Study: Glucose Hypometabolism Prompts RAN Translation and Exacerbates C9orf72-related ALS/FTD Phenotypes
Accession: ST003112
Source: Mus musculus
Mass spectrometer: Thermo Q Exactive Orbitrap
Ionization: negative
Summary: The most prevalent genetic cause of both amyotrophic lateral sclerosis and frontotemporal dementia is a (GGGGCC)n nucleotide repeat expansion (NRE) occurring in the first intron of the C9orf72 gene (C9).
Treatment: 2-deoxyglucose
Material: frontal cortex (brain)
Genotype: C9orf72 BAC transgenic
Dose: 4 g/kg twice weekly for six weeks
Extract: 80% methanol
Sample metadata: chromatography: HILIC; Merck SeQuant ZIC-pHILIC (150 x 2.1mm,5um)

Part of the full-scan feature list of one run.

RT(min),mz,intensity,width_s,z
5.70,186.113,4.7e4,14,-
5.70,264.145,4.5e4,17,-
5.72,113.049,5.1e4,13,-
5.74,125.900,8.6e4,47,-
5.76,122.025,2.0e5,14,-
5.76,174.023,1.9e5,13,-
5.76,146.028,1.7e5,12,-
5.76,201.124,3.2e4,14,-
5.78,119.031,3.5e4,27,-
5.78,164.058,3.3e4,15,-
5.81,176.038,2.2e5,14,-
5.81,132.982,5.9e4,52,-
5.81,216.033,5.3e4,17,-
5.85,127.040,2.0e5,24,1
5.91,170.082,4.4e4,87,-
5.93,418.092,6.3e4,11,-
5.93,251.078,4.5e4,14,-
5.93,233.013,4.1e4,13,-
5.93,149.944,3.7e4,48,-
5.93,429.050,3.3e4,20,-
5.96,118.918,2.8e5,14,-
5.96,187.109,8.6e4,23,-
5.98,362.987,4.3e4,11,-
5.98,360.998,3.1e4,14,-
6.00,419.044,1.8e5,13,1
6.00,407.068,1.1e5,19,1
6.00,174.829,6.8e4,14,-
6.00,591.117,6.4e4,11,-
6.00,227.104,5.2e4,13,-
6.00,194.906,5.1e4,20,-
6.00,443.075,4.2e4,13,-
6.00,269.059,3.4e4,14,-
6.00,301.021,3.4e4,15,-
6.02,170.833,2.7e5,14,1
6.02,168.836,1.9e5,14,-
6.02,494.121,1.1e5,11,-
6.02,147.066,1.1e5,15,-
6.02,455.021,9.1e4,14,-
6.02,452.134,6.9e4,9,-
6.02,148.061,5.2e4,19,-
6.02,435.089,5.2e4,15,-
6.02,208.065,5.0e4,9,-
6.02,341.039,4.9e4,15,-
6.02,457.017,4.8e4,11,-
6.02,482.040,3.9e4,10,-
6.02,671.099,3.9e4,10,-
6.02,385.086,3.7e4,14,-
6.02,454.150,3.6e4,13,-
6.02,289.067,3.5e4,15,-
6.02,188.056,3.2e4,46,-
6.02,431.178,3.1e4,13,-
6.02,176.826,3.1e4,11,-
6.02,531.095,3.0e4,13,-
6.04,200.056,1.3e5,14,-
6.04,152.035,1.0e5,20,-
6.04,244.059,9.7e4,14,-
6.04,509.113,9.6e4,11,1
6.04,401.051,5.5e4,15,-
6.04,225.051,5.0e4,13,-
6.04,483.055,3.4e4,16,-
6.04,479.065,3.2e4,14,-
6.04,295.608,3.1e4,6,-
6.06,398.142,1.2e5,14,-
6.06,147.946,7.8e4,47,-
6.06,347.047,5.2e4,18,-
6.06,243.079,4.1e4,14,-
6.06,119.030,3.6e4,31,-
6.06,203.002,3.3e4,13,-
6.08,171.030,3.1e4,37,-
6.10,180.033,1.3e5,13,-
6.10,424.103,5.4e4,10,-
6.12,203.997,2.5e5,13,1
6.12,519.102,2.1e5,10,1
6.12,378.061,1.6e5,10,1
6.12,171.020,4.9e4,101,-
6.12,518.106,4.8e4,9,-
6.12,132.868,3.5e4,27,-
6.12,397.055,3.2e4,13,-
6.12,252.070,3.1e4,18,-
6.14,195.087,1.0e5,14,-
6.14,135.066,5.1e4,19,-
6.14,304.028,5.0e4,15,-
6.17,327.069,1.8e5,14,1
6.17,483.085,4.4e4,8,-
6.17,305.099,4.2e4,14,-
6.19,191.073,1.2e5,9,-
6.19,245.077,8.3e4,13,-
6.19,401.082,4.7e4,11,-
6.19,190.077,4.5e4,8,-
6.19,543.088,4.1e4,10,-
6.19,341.084,3.2e4,15,-
6.21,305.021,2.6e5,15,-
6.23,152.986,1.1e5,12,-
6.23,138.056,8.8e4,16,-
6.23,231.084,3.9e4,12,-
6.23,126.953,3.9e4,12,-
6.23,294.080,3.2e4,7,-
6.25,403.086,1.5e5,10,-
6.25,135.074,1.1e5,9,-
6.25,220.009,8.6e4,11,-
6.25,119.031,3.6e4,33,-
6.29,192.990,9.1e4,16,-
6.29,227.997,8.8e4,10,-
6.29,533.075,6.9e4,12,-
6.29,609.061,4.1e4,14,-
6.29,294.048,3.1e4,12,-
6.29,527.058,3.1e4,11,-
6.29,293.997,2.9e4,16,-
6.31,375.054,3.7e5,15,-
6.31,309.025,1.5e5,12,-
6.31,294.993,1.2e5,12,-
6.31,369.037,1.1e5,11,-
6.31,451.041,9.9e4,14,-
6.31,451.072,6.9e4,9,-
6.31,121.039,5.7e4,104,-
6.31,92.025,3.5e4,16,-
6.31,195.052,3.5e4,14,-
6.31,221.093,3.5e4,11,-
6.31,134.817,3.2e4,11,-
6.33,136.028,4.2e5,14,1
6.33,271.069,2.0e5,10,1
6.33,148.906,1.0e5,6,-
6.33,391.030,4.8e4,14,-
6.33,251.003,3.7e4,11,-
6.33,195.014,3.4e4,9,-
6.33,207.087,3.2e4,7,-
6.33,202.053,2.9e4,9,-
6.35,191.082,2.7e5,12,1
6.35,217.119,2.0e5,15,-
6.35,212.002,1.9e5,14,-
6.35,346.119,6.1e4,15,-
6.35,206.013,5.9e4,11,-
6.35,239.140,5.1e4,116,-
6.35,239.016,4.6e4,15,-
6.35,238.108,3.3e4,68,-
6.37,171.008,2.8e5,14,-
6.37,134.989,1.2e5,14,-
6.37,135.072,1.2e5,11,-
6.37,173.005,9.3e4,15,-
6.37,309.047,7.7e4,13,-
6.37,376.059,5.3e4,14,-
6.37,155.874,4.6e4,6,-
6.37,233.008,3.3e4,18,-
6.37,204.088,2.9e4,14,-
6.39,411.160,1.1e5,11,-
6.39,457.058,8.6e4,15,-
6.39,397.036,5.1e4,18,-
6.41,122.025,2.1e5,30,-
6.41,114.056,1.1e5,38,-
6.41,375.023,8.8e4,21,-
6.41,183.006,8.5e4,10,-
6.41,311.099,7.5e4,10,-
6.41,157.013,7.1e4,19,-
6.41,155.035,5.3e4,54,-
6.41,335.143,5.0e4,14,-
6.41,198.954,4.5e4,14,-
6.41,533.044,4.2e4,18,-
6.41,302.066,3.6e4,13,-
6.41,313.096,3.3e4,9,-
6.41,210.931,3.3e4,11,-
6.41,133.014,3.2e4,60,-
6.44,299.037,2.6e5,21,1
6.44,229.119,6.3e4,13,-
6.44,242.961,5.6e4,10,-
6.44,315.011,3.4e4,21,-
6.44,219.014,3.2e4,29,-
6.44,276.931,3.1e4,29,-
6.46,172.958,3.7e5,13,-
6.46,98.967,2.6e5,14,-
6.46,148.906,2.0e5,20,-
6.46,232.979,1.0e5,13,-
6.46,321.019,9.2e4,13,-
6.46,163.007,3.9e4,10,-
6.46,235.034,3.4e4,85,-
6.48,283.034,1.1e5,20,-
6.48,180.879,5.3e4,12,-
6.48,173.957,4.1e4,17,-
6.48,285.031,3.6e4,18,-
6.50,122.025,2.2e5,17,-
6.50,170.833,2.0e5,8,-
6.50,178.880,1.3e5,12,-
6.50,168.836,1.2e5,8,-
6.50,172.830,1.1e5,8,-
6.50,207.063,6.9e4,10,-
6.50,247.057,5.5e4,19,-
6.50,174.829,4.1e4,6,-
6.50,381.009,3.9e4,30,-
6.52,175.025,1.1e5,22,-
6.54,181.009,5.5e4,23,-
6.54,115.015,5.4e4,31,-
6.54,246.981,3.8e4,19,-
6.57,220.065,6.7e4,12,-
6.57,181.995,3.0e4,9,-
6.59,322.092,4.1e4,10,-
6.59,193.072,3.7e4,15,-
6.59,164.063,3.3e4,14,-
6.59,129.030,3.3e4,41,-
6.61,253.093,2.6e5,13,1
6.61,310.053,5.9e4,14,-
6.61,204.066,4.3e4,15,-
